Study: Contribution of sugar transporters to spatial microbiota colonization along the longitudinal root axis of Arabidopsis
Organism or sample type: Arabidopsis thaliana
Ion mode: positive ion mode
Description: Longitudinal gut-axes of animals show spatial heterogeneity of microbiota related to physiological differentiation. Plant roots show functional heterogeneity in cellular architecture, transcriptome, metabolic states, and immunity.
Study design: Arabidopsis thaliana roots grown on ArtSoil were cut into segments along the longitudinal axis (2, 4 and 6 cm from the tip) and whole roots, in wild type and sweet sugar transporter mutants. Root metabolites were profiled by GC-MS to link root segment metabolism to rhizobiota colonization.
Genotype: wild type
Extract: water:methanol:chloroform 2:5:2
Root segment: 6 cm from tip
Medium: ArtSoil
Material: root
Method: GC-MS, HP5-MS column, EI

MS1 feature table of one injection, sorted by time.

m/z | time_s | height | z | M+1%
345.121 | 1324 | 3.2e3 | - | -
129.067 | 1324 | 2.6e4 | - | -
319.147 | 1324 | 2.2e4 | 1 | 30
129.033 | 1324 | 2.0e4 | - | -
331.147 | 1324 | 2.0e4 | 1 | 36
149.049 | 1324 | 1.7e4 | - | -
117.034 | 1324 | 1.6e4 | 1 | 11
103.054 | 1324 | 1.4e4 | 1 | 15
133.010 | 1324 | 1.4e4 | - | -
189.065 | 1324 | 1.4e4 | 1 | 20
205.098 | 1324 | 1.2e4 | - | -
157.064 | 1324 | 1.1e4 | - | -
229.102 | 1324 | 9.4e3 | - | -
133.042 | 1324 | 9.0e3 | - | -
131.035 | 1324 | 7.9e3 | - | -
155.080 | 1324 | 7.8e3 | - | -
245.105 | 1324 | 7.6e3 | 1 | 22
305.132 | 1324 | 6.8e3 | - | -
143.049 | 1324 | 6.8e3 | 1 | 18
450.197 | 1324 | 6.3e3 | - | -
203.085 | 1324 | 5.4e3 | - | -
230.105 | 1324 | 5.3e3 | - | -
257.094 | 1324 | 5.0e3 | 1 | 25
69.030 | 1324 | 4.3e3 | - | -
232.088 | 1324 | 4.3e3 | - | -
130.065 | 1324 | 4.0e3 | - | -
451.201 | 1324 | 3.6e3 | - | -
105.065 | 1324 | 3.4e3 | 1 | 15
191.086 | 1325 | 2.6e4 | 1 | 20
204.093 | 1325 | 2.4e4 | - | -
89.039 | 1325 | 4.2e3 | - | -
365.155 | 1325 | 3.7e3 | - | -
81.031 | 1325 | 3.6e3 | - | -
291.115 | 1325 | 3.2e3 | - | -
249.070 | 1325 | 3.3e3 | - | -
206.094 | 1325 | 3.1e3 | - | -
197.071 | 1325 | 3.0e3 | - | -
328.019 | 1326 | 3.2e3 | - | -
403.025 | 1327 | 2.9e3 | - | -
346.078 | 1328 | 2.9e3 | - | -
118.996 | 1328 | 2.9e3 | - | -
218.105 | 1332 | 8.0e3 | - | -
467.450 | 1332 | 5.6e3 | 1 | 41
203.086 | 1332 | 3.1e3 | - | -
203.085 | 1333 | 2.9e3 | - | -
218.096 | 1334 | 3.9e3 | - | -
129.067 | 1335 | 2.9e3 | - | -
192.990 | 1335 | 4.0e3 | - | -
156.003 | 1335 | 3.1e3 | - | -
218.088 | 1337 | 3.5e3 | - | -
328.016 | 1337 | 2.9e3 | - | -
176.982 | 1338 | 3.1e3 | - | -
219.079 | 1339 | 5.0e3 | - | -
236.080 | 1339 | 3.2e3 | - | -
544.413 | 1340 | 5.4e3 | 1 | 50
218.089 | 1340 | 3.8e3 | - | -
179.082 | 1340 | 3.9e3 | - | -
255.011 | 1340 | 3.2e3 | 1 | 22
328.015 | 1341 | 3.0e3 | - | -
327.016 | 1342 | 9.9e3 | - | -
343.019 | 1342 | 3.9e3 | - | -
197.071 | 1343 | 3.1e3 | - | -
328.016 | 1343 | 3.1e3 | - | -
255.009 | 1346 | 3.4e3 | - | -
329.021 | 1347 | 3.0e3 | - | -
207.151 | 1347 | 2.9e3 | - | -
266.999 | 1347 | 6.2e3 | - | -
218.090 | 1348 | 3.2e3 | - | -
343.021 | 1348 | 3.7e3 | - | -
218.090 | 1351 | 3.6e3 | - | -
217.083 | 1351 | 1.4e4 | - | -
129.060 | 1351 | 6.0e3 | - | -
228.099 | 1351 | 5.5e3 | - | -
361.156 | 1351 | 5.7e3 | - | -
192.989 | 1351 | 4.3e3 | - | -
343.021 | 1352 | 3.7e3 | - | -
346.076 | 1353 | 3.1e3 | - | -
119.081 | 1353 | 3.6e3 | - | -
133.055 | 1353 | 5.7e3 | - | -
133.010 | 1353 | 7.5e3 | - | -
207.153 | 1354 | 3.3e3 | - | -
225.037 | 1354 | 3.2e3 | - | -
176.981 | 1355 | 3.2e3 | 1 | 21
343.022 | 1355 | 3.6e3 | - | -
328.020 | 1355 | 3.5e3 | - | -
264.072 | 1357 | 5.8e3 | - | -
133.041 | 1357 | 4.7e3 | - | -
169.062 | 1358 | 9.2e3 | 1 | 16
133.010 | 1358 | 8.5e3 | - | -
243.114 | 1358 | 6.9e3 | - | -
271.108 | 1358 | 6.8e3 | 1 | 28
450.194 | 1358 | 3.6e3 | 1 | 43
305.130 | 1358 | 3.2e3 | - | -
361.156 | 1358 | 2.9e4 | 1 | 33
149.048 | 1358 | 9.0e3 | - | -
191.084 | 1358 | 8.2e3 | - | -
157.063 | 1358 | 4.8e3 | - | -
73.122 | 1358 | 4.2e3 | - | -
205.095 | 1358 | 3.4e3 | - | -
331.139 | 1358 | 3.2e3 | - | -
156.062 | 1358 | 1.4e4 | - | -
129.058 | 1358 | 8.3e3 | - | -
218.094 | 1358 | 8.2e3 | - | -
128.046 | 1358 | 4.3e3 | - | -
319.148 | 1358 | 4.3e3 | 1 | 32
101.036 | 1358 | 3.8e3 | - | -
219.088 | 1358 | 3.3e3 | - | -
155.056 | 1358 | 2.0e4 | - | -
130.061 | 1358 | 2.0e4 | - | -
248.981 | 1358 | 4.6e3 | - | -
189.069 | 1358 | 4.5e3 | - | -
118.995 | 1358 | 3.2e3 | - | -
103.052 | 1358 | 4.7e3 | - | -
207.152 | 1358 | 2.9e3 | - | -
331.053 | 1359 | 5.9e3 | - | -
192.987 | 1359 | 4.3e3 | - | -
328.017 | 1359 | 3.3e3 | - | -
329.022 | 1359 | 3.0e3 | - | -
131.032 | 1360 | 4.4e3 | - | -
343.022 | 1361 | 3.9e3 | - | -
218.092 | 1362 | 3.7e3 | - | -
129.066 | 1362 | 3.4e3 | - | -
328.022 | 1363 | 3.5e3 | - | -
225.036 | 1363 | 3.3e3 | - | -
117.032 | 1363 | 3.1e3 | - | -
255.012 | 1363 | 3.2e3 | - | -
327.008 | 1364 | 8.8e3 | - | -
265.011 | 1365 | 5.9e3 | - | -
329.018 | 1365 | 2.9e3 | - | -
355.059 | 1365 | 2.8e4 | 1 | 37
429.075 | 1365 | 2.6e4 | 1 | 41
221.078 | 1365 | 2.0e4 | 1 | 23
503.092 | 1365 | 9.5e3 | 1 | 51
266.998 | 1365 | 7.9e3 | - | -
295.093 | 1365 | 5.3e3 | - | -
400.979 | 1365 | 3.4e3 | - | -
369.110 | 1365 | 4.0e3 | 1 | 33
218.088 | 1365 | 3.0e3 | - | -
343.017 | 1366 | 4.9e3 | - | -
328.023 | 1366 | 3.3e3 | - | -
255.202 | 1367 | 3.1e3 | - | -
69.068 | 1367 | 5.6e3 | - | -
380.331 | 1367 | 4.4e3 | 1 | 29
225.035 | 1367 | 3.2e3 | - | -
470.378 | 1367 | 3.0e3 | - | -
129.067 | 1368 | 6.4e3 | - | -
192.989 | 1369 | 4.8e3 | - | -
328.017 | 1369 | 3.1e3 | - | -
327.015 | 1370 | 9.4e3 | - | -
118.995 | 1371 | 3.4e3 | - | -
207.150 | 1372 | 3.0e3 | - | -
470.380 | 1372 | 2.9e3 | 1 | 36
207.154 | 1375 | 3.0e3 | - | -
297.123 | 1375 | 4.8e3 | 1 | 26
343.020 | 1376 | 3.8e3 | - | -
192.990 | 1376 | 4.7e3 | - | -
207.149 | 1377 | 3.0e3 | - | -
343.024 | 1377 | 3.7e3 | - | -
255.009 | 1378 | 3.7e3 | 1 | 16
217.085 | 1379 | 1.0e4 | - | -
361.156 | 1379 | 3.2e3 | - | -
191.083 | 1379 | 3.9e3 | - | -
482.379 | 1379 | 1.0e4 | 1 | 40
218.090 | 1380 | 2.9e3 | - | -
329.021 | 1383 | 3.1e3 | - | -
328.023 | 1383 | 3.0e3 | - | -
343.023 | 1383 | 3.8e3 | - | -
118.995 | 1384 | 3.1e3 | - | -
192.987 | 1385 | 4.4e3 | - | -
343.022 | 1385 | 3.9e3 | - | -
129.066 | 1386 | 3.1e3 | - | -
207.150 | 1387 | 3.0e3 | - | -
328.020 | 1388 | 3.4e3 | - | -
346.075 | 1389 | 3.4e3 | - | -
93.067 | 1390 | 9.3e3 | - | -
69.067 | 1390 | 6.6e3 | - | -
217.184 | 1390 | 4.9e3 | - | -
148.116 | 1390 | 4.4e3 | - | -
157.094 | 1390 | 4.1e3 | - | -
177.157 | 1390 | 3.9e3 | 1 | 20
199.141 | 1390 | 3.5e3 | - | -
111.113 | 1390 | 3.3e3 | - | -
85.098 | 1390 | 3.1e3 | - | -
472.392 | 1390 | 2.7e4 | 1 | 39
367.323 | 1390 | 2.0e4 | 1 | 32
95.082 | 1390 | 1.6e4 | 1 | 12
145.096 | 1390 | 1.5e4 | - | -
147.105 | 1390 | 1.4e4 | - | -
81.067 | 1390 | 1.4e4 | 1 | 11
121.097 | 1390 | 1.3e4 | - | -
119.081 | 1390 | 1.3e4 | - | -
91.051 | 1390 | 1.3e4 | - | -
107.081 | 1390 | 1.2e4 | - | -
255.201 | 1390 | 1.2e4 | 1 | 22
133.096 | 1390 | 1.1e4 | - | -
342.316 | 1390 | 1.1e4 | - | -
109.097 | 1390 | 9.1e3 | 1 | 16
161.126 | 1390 | 8.4e3 | - | -
135.111 | 1390 | 8.3e3 | - | -
143.081 | 1390 | 7.8e3 | - | -
